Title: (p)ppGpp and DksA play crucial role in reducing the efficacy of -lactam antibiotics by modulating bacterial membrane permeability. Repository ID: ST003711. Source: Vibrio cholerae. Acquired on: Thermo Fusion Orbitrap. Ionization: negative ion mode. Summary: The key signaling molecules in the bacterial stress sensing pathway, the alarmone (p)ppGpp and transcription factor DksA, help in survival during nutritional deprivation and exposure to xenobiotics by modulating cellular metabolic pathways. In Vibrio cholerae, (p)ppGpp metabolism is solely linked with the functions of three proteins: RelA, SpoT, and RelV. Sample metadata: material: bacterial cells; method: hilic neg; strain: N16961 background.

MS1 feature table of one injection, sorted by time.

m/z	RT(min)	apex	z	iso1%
843.4803	0.97	2.6e4	-	-
801.4928	0.97	1.0e4	-	-
557.3364	0.97	9.8e3	-	-
327.2543	1.03	4.9e4	-	-
761.4977	1.03	4.7e4	-	-
132.9000	1.03	2.5e4	-	-
315.2542	1.05	5.5e4	-	-
298.2389	1.05	5.3e4	-	-
599.4891	1.09	5.2e4	-	-
431.3376	1.09	4.8e4	-	-
323.2226	1.09	4.3e4	-	-
329.1657	1.09	4.1e4	-	-
117.9285	1.09	3.7e4	-	-
313.2388	1.12	5.1e4	-	-
211.1340	1.12	4.7e4	-	-
227.1647	1.12	2.2e4	-	-
871.4754	1.15	4.9e4	-	-
367.2127	1.15	4.9e4	-	-
565.2201	1.15	3.4e4	-	-
351.2187	1.15	2.9e4	-	-
185.1547	1.15	2.6e4	-	-
110.9578	1.17	4.5e4	-	-
523.3044	1.17	3.9e4	-	-
126.0170	1.17	2.8e4	-	-
163.0400	1.17	2.5e4	-	-
169.0869	1.17	1.9e4	-	-
283.1918	1.17	1.2e4	-	-
135.8946	1.20	5.5e4	-	-
182.0458	1.20	5.5e4	-	-
547.2549	1.20	2.4e4	-	-
136.0403	1.20	2.2e4	-	-
137.8917	1.20	1.9e4	-	-
155.1076	1.20	1.2e4	-	-
505.2082	1.23	4.8e4	-	-
445.1868	1.23	4.7e4	-	-
146.0246	1.23	4.3e4	-	-
187.1339	1.23	4.1e4	-	-
567.2354	1.23	2.8e4	-	-
115.0035	1.23	2.6e4	-	-
285.2072	1.23	2.6e4	-	-
132.9000	1.23	2.5e4	-	-
155.0713	1.23	2.4e4	-	-
113.0606	1.23	2.3e4	-	-
153.0192	1.23	1.9e4	-	-
241.1083	1.23	1.3e4	-	-
315.1452	1.23	1.1e4	-	-
177.0920	1.23	9.6e3	-	-
373.1870	1.23	8.6e3	-	-
136.8928	1.23	8.1e3	-	-
111.0450	1.23	7.0e3	-	-
453.2264	1.25	4.2e4	-	-
185.0819	1.25	2.3e4	-	-
199.1340	1.25	2.1e4	-	-
305.1607	1.25	2.1e4	-	-
702.5083	1.25	1.9e4	-	-
317.1608	1.25	1.9e4	-	-
467.2439	1.25	1.7e4	-	-
242.9854	1.25	1.4e4	-	-
99.0450	1.25	1.3e4	-	-
141.0920	1.25	1.3e4	-	-
129.0192	1.25	1.2e4	-	-
241.1447	1.25	1.1e4	-	-
257.1396	1.25	1.0e4	-	-
329.1609	1.25	1.0e4	-	-
129.0919	1.28	5.1e4	-	-
700.4924	1.28	4.7e4	1	31
784.4540	1.28	4.6e4	-	-
744.4827	1.28	3.7e4	-	-
167.0461	1.28	3.5e4	-	-
177.0557	1.28	3.0e4	-	-
717.5273	1.28	2.7e4	-	-
812.4853	1.28	2.6e4	-	-
185.1183	1.28	2.3e4	-	-
261.1345	1.28	1.2e4	-	-
798.4698	1.28	1.2e4	-	-
243.1239	1.28	1.1e4	-	-
259.1188	1.28	1.0e4	-	-
201.1132	1.28	8.7e3	-	-
331.1764	1.28	8.5e3	-	-
343.1400	1.31	3.4e4	-	-
436.7437	1.31	2.3e4	-	-
145.0869	1.31	2.3e4	-	-
674.4774	1.31	1.8e4	-	-
173.1182	1.31	1.8e4	-	-
731.5066	1.31	1.7e4	-	-
159.1025	1.31	1.5e4	-	-
259.1552	1.31	1.5e4	-	-
199.0976	1.31	1.4e4	-	-
215.0925	1.31	1.3e4	-	-
728.4882	1.31	1.2e4	-	-
285.1458	1.31	1.2e4	-	-
273.1346	1.31	9.6e3	-	-
198.0408	1.31	9.0e3	-	-
229.1083	1.31	8.8e3	-	-
830.5195	1.31	8.5e3	-	-
315.1815	1.31	8.3e3	-	-
140.9860	1.31	8.1e3	-	-
327.1814	1.31	6.9e3	-	-
229.1446	1.31	6.9e3	-	-
858.5508	1.31	6.7e3	-	-
576.2710	1.34	5.0e4	-	-
241.0733	1.34	4.6e4	-	-
466.2578	1.34	4.4e4	-	-
227.0133	1.34	4.4e4	-	-
342.2400	1.34	4.0e4	-	-
534.2243	1.34	3.8e4	-	-
440.2424	1.34	3.7e4	-	-
662.4780	1.34	3.2e4	-	-
676.4567	1.34	3.2e4	1	46
634.4468	1.34	3.1e4	1	45
313.1195	1.34	3.0e4	-	-
407.2207	1.34	3.0e4	-	-
195.0411	1.34	2.9e4	-	-
171.0298	1.34	2.6e4	-	-
145.0499	1.34	2.4e4	-	-
435.2523	1.34	2.1e4	-	-
317.1265	1.34	2.0e4	-	-
313.1293	1.34	2.0e4	-	-
562.2554	1.34	2.0e4	-	-
349.1063	1.34	1.5e4	-	-
832.5353	1.34	1.4e4	1	66
141.9967	1.34	9.4e3	-	-
127.0763	1.34	9.2e3	-	-
678.4730	1.34	8.6e3	-	-
74.0245	1.34	8.2e3	-	-
201.0768	1.34	7.3e3	-	-
159.0662	1.34	5.9e3	-	-
83.0500	1.37	4.0e4	-	-
224.1657	1.37	2.7e4	-	-
536.2398	1.37	2.5e4	-	-
172.0978	1.37	2.4e4	-	-
760.4096	1.37	2.0e4	1	42
161.0818	1.37	2.0e4	-	-
522.2242	1.37	1.7e4	-	-
762.4253	1.37	1.6e4	-	-
613.2657	1.37	1.6e4	-	-
840.4805	1.37	1.6e4	-	-
627.2812	1.37	1.5e4	-	-
157.0505	1.37	1.4e4	-	-
261.1280	1.37	7.9e3	-	-
173.0818	1.37	6.7e3	-	-
314.2088	1.40	3.8e4	-	-
524.1955	1.40	3.7e4	-	-
614.2735	1.40	3.2e4	2	70
526.2110	1.40	3.1e4	-	-
117.0555	1.40	3.1e4	-	-
552.2267	1.40	2.5e4	-	-
328.2244	1.40	1.8e4	-	-
187.0248	1.40	1.4e4	-	-
179.0381	1.40	1.3e4	-	-
898.4856	1.40	1.3e4	-	-
130.0331	1.40	1.2e4	-	-
88.0402	1.40	7.2e3	-	-
300.1931	1.40	6.9e3	-	-
95.0249	1.40	6.9e3	-	-
232.9755	1.43	4.2e4	-	-
96.9696	1.43	3.6e4	-	-
356.1036	1.43	2.6e4	-	-
201.0255	1.43	2.2e4	-	-
112.9878	1.43	1.7e4	-	-
342.0879	1.43	1.5e4	-	-
500.6580	1.43	1.3e4	-	-
236.9714	1.43	9.4e3	-	-
187.9418	1.43	8.0e3	-	-
625.5054	1.43	7.0e3	-	-
158.0457	1.43	6.2e3	-	-
187.0099	1.43	5.7e3	-	-
143.9155	1.46	4.9e4	-	-
202.9874	1.46	2.7e4	-	-
231.9504	1.46	2.4e4	-	-
176.0386	1.46	2.3e4	-	-
91.0035	1.46	2.1e4	-	-
234.9760	1.46	2.0e4	-	-
296.0825	1.46	1.7e4	-	-
106.0409	1.46	1.3e4	-	-
98.9667	1.46	1.2e4	-	-
184.9857	1.46	1.2e4	-	-
643.4349	1.46	9.9e3	-	-
162.9381	1.46	8.7e3	-	-
139.9754	1.46	7.5e3	-	-
388.6642	1.46	6.8e3	-	-
475.2246	1.46	6.4e3	-	-
188.9717	1.46	5.9e3	-	-
388.8176	1.46	5.7e3	-	-
218.9598	1.46	5.6e3	-	-
158.1266	1.46	5.5e3	-	-
132.9463	1.49	5.2e4	-	-
134.0471	1.49	3.8e4	-	-
162.0784	1.49	3.5e4	-	-
160.9412	1.49	3.3e4	-	-
340.1264	1.49	3.0e4	-	-
133.0505	1.49	2.2e4	-	-
112.9855	1.49	2.2e4	-	-
294.1211	1.49	1.8e4	-	-
119.0168	1.49	1.5e4	-	-
130.0872	1.49	1.1e4	-	-
170.9701	1.49	1.1e4	-	-
171.9468	1.49	8.1e3	-	-
256.9457	1.49	8.1e3	-	-
227.0050	1.49	8.1e3	-	-
143.0348	1.49	7.8e3	-	-
85.0293	1.49	7.6e3	-	-
118.9693	1.49	7.2e3	-	-
185.1547	1.49	7.1e3	-	-
131.0348	1.49	6.7e3	-	-
248.9734	1.49	6.5e3	-	-
123.9019	1.49	6.4e3	-	-
721.4936	1.49	6.3e3	-	-
240.9523	1.49	6.3e3	-	-
276.8249	1.49	6.2e3	-	-
273.9790	1.49	5.9e3	-	-
271.2280	1.49	5.1e3	-	-
226.9367	1.49	5.0e3	-	-
174.0230	1.52	4.6e4	-	-
137.0243	1.52	4.1e4	-	-
99.9256	1.52	2.4e4	-	-
247.9557	1.52	2.0e4	-	-
229.9889	1.52	1.9e4	-	-
134.9433	1.52	1.7e4	-	-
102.9567	1.52	1.6e4	-	-
300.8693	1.52	1.1e4	-	-
130.9572	1.52	1.1e4	-	-
93.0344	1.52	1.0e4	-	-
71.0136	1.52	1.0e4	-	-
282.8089	1.52	7.9e3	-	-
231.9817	1.52	7.5e3	-	-
164.0716	1.52	7.5e3	-	-
272.0002	1.52	6.7e3	-	-
254.9680	1.52	6.3e3	-	-
104.9537	1.52	6.2e3	-	-
310.8040	1.52	5.6e3	-	-
372.9884	1.52	4.8e3	-	-
406.9496	1.52	4.8e3	-	-
118.9181	1.55	4.4e4	-	-
155.0016	1.55	4.4e4	-	-
317.0992	1.55	3.8e4	-	-
120.9276	1.55	2.3e4	-	-
144.9732	1.55	2.2e4	-	-
116.9723	1.55	2.1e4	-	-
114.9339	1.55	2.1e4	-	-
87.0450	1.55	2.0e4	-	-
303.0836	1.55	2.0e4	-	-
257.0780	1.55	1.3e4	-	-
290.8405	1.55	1.3e4	-	-
190.8611	1.55	1.2e4	-	-
135.9023	1.55	1.1e4	-	-
143.9784	1.55	1.1e4	-	-
314.8850	1.55	9.1e3	-	-
292.8377	1.55	8.5e3	-	-
268.7933	1.55	8.2e3	-	-
310.8983	1.55	7.8e3	-	-
391.0211	1.55	7.7e3	-	-
324.9138	1.55	7.4e3	-	-
160.9354	1.55	7.4e3	-	-
108.0215	1.55	7.2e3	-	-
384.7366	1.55	6.1e3	-	-
293.0032	1.55	4.9e3	-	-
117.9285	1.58	4.6e4	-	-
119.9468	1.58	2.8e4	-	-
135.9208	1.58	2.7e4	-	-
138.0559	1.58	1.7e4	-	-
320.0737	1.58	1.3e4	-	-
118.9268	1.58	1.3e4	-	-
213.8799	1.58	1.2e4	-	-
157.8625	1.58	1.1e4	-	-
137.9178	1.58	1.0e4	-	-
116.0715	1.58	8.3e3	-	-
280.8117	1.58	8.0e3	-	-
359.7160	1.58	7.8e3	-	-
167.8775	1.58	7.4e3	-	-
177.9031	1.58	6.5e3	-	-
192.9586	1.58	6.5e3	-	-
382.8865	1.58	6.3e3	-	-
270.9553	1.58	5.1e3	-	-
259.8163	1.61	5.2e4	-	-
480.5622	1.61	4.7e4	-	-
318.7202	1.61	4.5e4	-	-
556.4921	1.61	4.5e4	-	-
314.7259	1.61	3.4e4	-	-
410.6241	1.61	3.3e4	-	-
242.7903	1.61	3.0e4	-	-
404.6326	1.61	3.0e4	-	-
554.4948	1.61	2.9e4	-	-
466.5852	1.61	2.8e4	-	-
392.6527	1.61	2.8e4	-	-
464.5879	1.61	2.6e4	-	-
540.5182	1.61	2.6e4	-	-
390.6555	1.61	2.6e4	-	-
542.5155	1.61	2.3e4	-	-
630.4247	1.61	2.1e4	-	-
241.0831	1.61	2.1e4	-	-
240.7933	1.61	2.1e4	-	-
538.5207	1.61	2.0e4	-	-
468.5826	1.61	1.9e4	-	-
632.4214	1.61	1.9e4	-	-
706.3544	1.61	1.9e4	-	-
704.3573	1.61	1.8e4	-	-
614.4508	1.61	1.8e4	-	-
320.7175	1.61	1.7e4	-	-
219.8455	1.61	1.7e4	-	-
708.3520	1.61	1.7e4	-	-
688.3833	1.61	1.6e4	-	-
201.8020	1.61	1.6e4	-	-
690.3808	1.61	1.5e4	-	-
616.4480	1.61	1.5e4	-	-
544.5127	1.61	1.4e4	-	-
692.3781	1.61	1.4e4	-	-
634.4194	1.61	1.3e4	-	-
394.6500	1.61	1.3e4	-	-
412.6216	1.61	1.3e4	-	-
988.1082	1.61	1.3e4	-	-
612.4534	1.61	1.3e4	-	-
628.4279	1.61	1.2e4	-	-
618.4456	1.61	1.2e4	-	-
261.8926	1.61	1.2e4	-	-
109.0406	1.61	1.1e4	-	-
121.9439	1.61	1.1e4	-	-
702.3602	1.61	1.1e4	-	-
300.7491	1.61	1.1e4	-	-
552.4975	1.61	1.0e4	-	-
154.8686	1.61	9.9e3	-	-
986.1113	1.61	9.8e3	-	-
686.3868	1.61	8.7e3	-	-
311.1689	1.64	5.4e4	1	19
332.0592	1.64	5.1e4	-	-
336.6915	1.64	4.9e4	-	-
164.8360	1.64	4.8e4	-	-
484.5567	1.64	4.4e4	-	-
332.0947	1.64	4.0e4	-	-
558.4894	1.64	3.4e4	-	-
166.8348	1.64	3.0e4	-	-
262.7589	1.64	2.5e4	-	-
231.0446	1.64	2.3e4	-	-
166.9837	1.64	2.3e4	-	-
745.5031	1.64	2.1e4	-	-
560.4866	1.64	2.0e4	-	-
334.0562	1.64	1.9e4	-	-
478.5649	1.64	1.8e4	-	-
486.5541	1.64	1.8e4	-	-
192.0336	1.64	1.4e4	-	-
138.8899	1.64	1.4e4	-	-
166.8605	1.64	1.3e4	-	-
168.8319	1.64	1.2e4	-	-
220.0286	1.64	1.2e4	-	-
244.7874	1.64	1.1e4	-	-
338.6889	1.64	1.1e4	-	-
170.9968	1.64	9.6e3	-	-
160.8436	1.64	9.3e3	-	-
155.9110	1.64	8.9e3	-	-
780.2875	1.64	8.4e3	-	-
782.2850	1.64	8.3e3	-	-
185.0567	1.64	7.6e3	-	-
710.3491	1.64	7.1e3	-	-
221.9706	1.64	7.0e3	-	-
279.1483	1.64	6.7e3	-	-
645.4502	1.64	6.3e3	-	-
163.8393	1.64	6.2e3	-	-
636.4167	1.64	5.7e3	-	-
335.0766	1.64	5.1e3	-	-
181.0506	1.67	3.7e4	-	-
100.9335	1.67	3.1e4	-	-
186.8284	1.67	3.0e4	-	-
222.9681	1.67	2.9e4	-	-
208.9347	1.67	2.8e4	-	-
128.8920	1.67	2.3e4	-	-
164.8380	1.67	2.3e4	-	-
144.9233	1.67	2.2e4	-	-
96.9219	1.67	2.0e4	-	-
331.1010	1.67	1.7e4	-	-
210.9317	1.67	1.4e4	-	-
202.9605	1.67	1.3e4	-	-
168.8575	1.67	1.3e4	-	-
161.8422	1.67	1.2e4	-	-
158.8466	1.67	1.2e4	-	-
159.8451	1.67	9.7e3	-	-
235.8379	1.67	9.1e3	-	-
132.9233	1.67	9.1e3	-	-
116.9207	1.67	9.1e3	-	-
330.2037	1.67	8.1e3	-	-
267.0214	1.67	8.0e3	-	-
326.1879	1.67	7.4e3	-	-
157.0141	1.67	7.4e3	-	-
112.8969	1.70	4.4e4	-	-
144.8696	1.70	2.7e4	-	-
130.8890	1.70	2.1e4	-	-
329.1528	1.70	1.6e4	-	-
161.0091	1.70	1.4e4	-	-
237.8349	1.70	1.1e4	-	-
173.0042	1.70	9.3e3	-	-
300.1931	1.70	9.0e3	-	-
134.8647	1.70	8.3e3	-	-
407.2207	1.70	7.1e3	-	-
148.8637	1.73	1.1e4	-	-
338.2647	1.73	7.5e3	-	-
146.8666	1.76	2.7e4	-	-
336.2677	1.76	2.3e4	-	-
159.9391	1.76	1.2e4	-	-
848.4710	1.76	1.1e4	-	-
132.8862	1.76	6.7e3	-	-
989.6528	1.76	6.7e3	-	-
